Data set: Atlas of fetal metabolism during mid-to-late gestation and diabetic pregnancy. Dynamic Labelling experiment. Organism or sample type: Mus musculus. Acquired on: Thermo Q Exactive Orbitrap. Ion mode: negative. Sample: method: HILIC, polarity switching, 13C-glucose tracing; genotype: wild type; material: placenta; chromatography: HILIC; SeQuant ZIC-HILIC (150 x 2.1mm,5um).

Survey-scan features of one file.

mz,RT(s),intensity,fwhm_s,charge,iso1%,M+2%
162.0475,478,1.4e4,30,-,-,-
282.0377,482,1.7e5,14,-,-,-
221.0655,482,1.2e5,27,-,-,-
666.0104,482,8.0e4,17,-,-,-
681.9843,482,4.3e4,14,-,-,-
650.0370,482,3.6e4,14,-,-,-
80.0103,482,3.6e4,170,-,-,-
97.0281,482,2.4e4,33,-,-,-
278.0331,482,2.3e4,20,-,-,-
272.0022,482,2.3e4,14,-,-,-
310.8767,482,2.2e4,14,-,-,-
188.0340,482,2.0e4,56,-,-,-
72.9917,482,1.6e4,24,-,-,-
107.0430,482,1.5e4,27,-,-,-
168.0571,482,1.4e4,24,-,-,-
611.0885,485,1.7e5,24,-,-,-
299.9049,485,9.9e4,14,-,-,-
427.0408,485,9.6e4,14,-,-,-
305.5426,485,9.4e4,20,-,-,-
103.0386,485,8.7e4,30,-,-,-
341.1077,485,7.5e4,27,-,-,-
102.0263,485,7.2e4,24,-,-,-
635.1199,485,6.1e4,17,-,-,-
150.0384,485,6.1e4,14,-,-,-
274.0407,485,4.9e4,17,-,-,-
339.8971,485,4.9e4,14,-,-,-
651.0936,485,4.9e4,14,-,-,-
246.1449,485,4.7e4,20,-,-,-
588.0734,485,2.8e4,24,-,-,-
306.0657,485,2.6e4,14,-,-,-
122.0233,485,2.6e4,37,-,-,-
145.0504,485,2.3e4,37,-,-,-
187.0603,485,1.7e4,43,-,-,-
297.2425,485,1.4e4,47,-,-,-
140.0450,485,1.2e4,37,-,-,-
194.9045,489,1.5e5,17,-,-,-
198.0524,489,1.3e5,14,-,-,-
168.9893,489,1.2e5,20,-,-,-
616.1476,489,9.5e4,20,1,37,20
283.9312,489,9.5e4,20,-,-,-
377.0843,489,9.0e4,17,-,-,-
396.1133,489,8.5e4,24,1,19,-
378.9233,489,6.4e4,13,-,-,-
233.9330,489,5.8e4,17,-,-,-
305.0409,489,5.6e4,17,-,-,-
243.0475,489,5.2e4,30,-,-,-
239.0333,489,4.6e4,21,-,-,-
226.9593,489,4.6e4,20,-,-,-
232.9237,489,3.6e4,24,-,-,-
323.9235,489,3.5e4,17,-,-,-
171.9993,489,3.2e4,17,-,-,-
295.8888,489,3.1e4,13,-,-,-
619.1582,489,3.1e4,14,-,-,-
379.0813,489,3.0e4,14,-,-,-
257.9330,489,2.8e4,13,-,-,-
177.0392,489,2.2e4,30,-,-,-
337.0767,489,1.6e4,13,-,-,-
250.1440,489,1.6e4,909,-,-,-
187.0964,489,1.5e4,916,-,-,-
127.0387,489,1.4e4,27,-,-,-
124.0389,489,1.3e4,37,-,-,-
217.9880,492,1.6e5,16,-,-,-
463.9762,492,1.5e5,16,-,-,-
217.9591,492,1.3e5,20,-,-,-
279.9151,492,1.2e5,16,-,-,-
260.0880,492,9.9e4,20,-,-,-
295.9654,492,8.8e4,16,-,-,-
362.9495,492,8.7e4,16,-,-,-
769.0734,492,6.0e4,13,-,-,-
138.9787,492,5.9e4,30,-,-,-
402.9416,492,4.2e4,13,-,-,-
195.9770,492,3.9e4,16,-,-,-
239.9669,492,3.7e4,13,-,-,-
148.0422,492,3.4e4,16,-,-,-
404.1033,492,2.9e4,14,-,-,-
485.9579,492,2.7e4,13,-,-,-
179.9645,492,2.5e4,13,-,-,-
228.0268,492,2.1e4,13,-,-,-
144.0440,492,1.8e4,56,-,-,-
199.0963,492,1.8e4,40,-,-,-
125.8988,492,1.7e4,57,-,-,-
173.0444,492,1.5e4,46,-,-,-
125.0229,492,1.5e4,24,-,-,-
116.0784,492,1.4e4,30,-,-,-
170.0809,492,1.3e4,23,-,-,-
221.0591,495,1.6e5,13,-,-,-
481.9861,495,1.4e5,16,-,-,-
444.0303,495,1.4e5,13,-,-,-
466.0123,495,1.2e5,13,-,-,-
589.0209,495,1.2e5,13,-,-,-
263.9412,495,1.2e5,20,-,-,-
201.9851,495,1.1e5,24,-,-,-
241.9590,495,9.3e4,20,-,-,-
431.0373,495,7.9e4,17,-,-,-
202.0709,495,7.4e4,30,-,-,-
141.0076,495,7.0e4,20,-,-,-
210.9854,495,6.5e4,20,-,-,-
346.9755,495,5.7e4,16,-,-,-
201.0504,495,5.1e4,20,-,-,-
604.9948,495,4.8e4,13,-,-,-
267.9572,495,4.4e4,20,-,-,-
281.9517,495,3.6e4,23,-,-,-
197.9691,495,2.8e4,17,-,-,-
297.9257,495,2.7e4,20,-,-,-
223.9931,495,2.6e4,13,-,-,-
329.0544,495,2.3e4,16,-,-,-
469.9838,495,2.0e4,13,-,-,-
331.0708,495,2.0e4,91,-,-,-
323.0767,495,1.9e4,13,-,-,-
215.0549,495,1.4e4,13,-,-,-
290.9668,499,1.4e5,17,-,-,-
400.9882,499,1.2e5,10,-,-,-
266.0874,499,1.1e5,20,-,-,-
105.0179,499,6.1e4,30,-,-,-
246.0722,499,6.0e4,17,-,-,-
146.0161,499,5.7e4,24,-,-,-
147.0197,499,5.4e4,20,-,-,-
140.0148,499,4.8e4,23,-,-,-
426.0448,499,4.3e4,13,-,-,-
261.0066,499,4.2e4,23,-,-,-
467.0892,499,3.9e4,13,-,-,-
494.1664,499,3.5e4,13,-,-,-
103.0297,499,3.3e4,20,-,-,-
228.0615,499,3.0e4,13,-,-,-
163.0234,499,2.9e4,44,-,-,-
140.0194,499,2.7e4,13,-,-,-
199.0600,499,1.5e4,47,-,-,-
117.0085,502,1.4e5,10,-,-,-
275.9436,502,1.3e5,17,-,-,-
232.0208,502,1.1e5,27,-,-,-
422.9704,502,1.0e5,13,-,-,-
231.0263,502,7.6e4,20,-,-,-
260.1240,502,6.4e4,20,-,-,-
319.9073,502,3.6e4,20,-,-,-
246.9908,502,3.6e4,13,-,-,-
303.9337,502,3.5e4,57,-,-,-
373.9201,502,3.3e4,13,-,-,-
316.0426,502,2.6e4,13,-,-,-
355.0400,502,2.2e4,13,-,-,-
335.9649,502,1.9e4,13,-,-,-
192.9895,502,1.6e4,17,-,-,-
374.2434,502,1.3e4,53,-,-,-
71.0123,505,1.1e5,10,-,-,-
357.9463,505,1.1e5,17,-,-,-
379.9282,505,9.5e4,20,-,-,-
134.9241,505,8.0e4,27,-,-,-
350.0486,505,7.4e4,20,-,-,-
236.8727,505,7.0e4,27,-,-,-
622.0673,505,6.3e4,20,-,-,-
395.9020,505,5.2e4,17,-,-,-
326.9878,505,4.8e4,17,-,-,-
515.8602,505,3.3e4,17,-,-,-
493.8789,505,3.1e4,17,-,-,-
351.0520,505,3.0e4,14,-,-,-
273.1560,505,2.3e4,13,-,-,-
341.0866,505,2.1e4,14,-,-,-
369.0203,505,2.1e4,14,-,-,-
229.0924,505,1.8e4,20,-,-,-
343.9258,505,1.5e4,24,-,-,-
199.1327,505,1.4e4,17,-,-,-
158.9237,509,9.6e4,24,-,-,-
276.0241,509,9.4e4,17,-,-,-
232.9012,509,8.7e4,20,-,-,-
90.0264,509,8.2e4,30,-,-,-
277.0272,509,7.7e4,10,-,-,-
285.0485,509,6.8e4,17,-,-,-
296.1218,509,6.6e4,14,-,-,-
746.2816,509,5.9e4,14,-,-,-
477.9046,509,5.8e4,17,-,-,-
232.1292,509,5.4e4,14,-,-,-
372.1162,509,5.3e4,14,-,-,-
451.1246,509,4.3e4,20,-,-,-
499.8868,509,3.6e4,24,-,-,-
91.0299,509,3.5e4,20,-,-,-
597.8632,509,3.5e4,14,-,-,-
445.0162,509,3.4e4,14,-,-,-
455.9227,509,3.4e4,14,-,-,-
575.8812,509,3.4e4,17,-,-,-
136.9840,509,3.3e4,17,-,-,-
613.8366,509,2.6e4,14,-,-,-
420.0199,509,2.6e4,14,-,-,-
152.9345,509,2.1e4,24,-,-,-
356.8316,509,2.0e4,20,-,-,-
214.8906,509,2.0e4,17,-,-,-
269.2479,509,1.8e4,472,-,-,-
107.0430,509,1.6e4,24,-,-,-
138.0271,509,1.4e4,17,-,-,-
224.0819,509,1.4e4,33,-,-,-
117.0543,509,1.4e4,78,-,-,-
140.9160,512,1.8e5,20,-,-,-
308.0565,512,1.7e5,30,-,-,-
136.9607,512,1.4e5,30,-,-,-
174.9456,512,1.3e5,40,-,-,-
434.8626,512,1.1e5,20,-,-,-
356.9982,512,1.1e5,17,-,-,-
98.9724,512,1.0e5,24,-,-,-
230.9959,512,1.0e5,24,-,-,-
456.8448,512,9.7e4,20,-,-,-
196.8936,512,9.4e4,14,-,-,-
254.9124,512,8.8e4,17,-,-,-
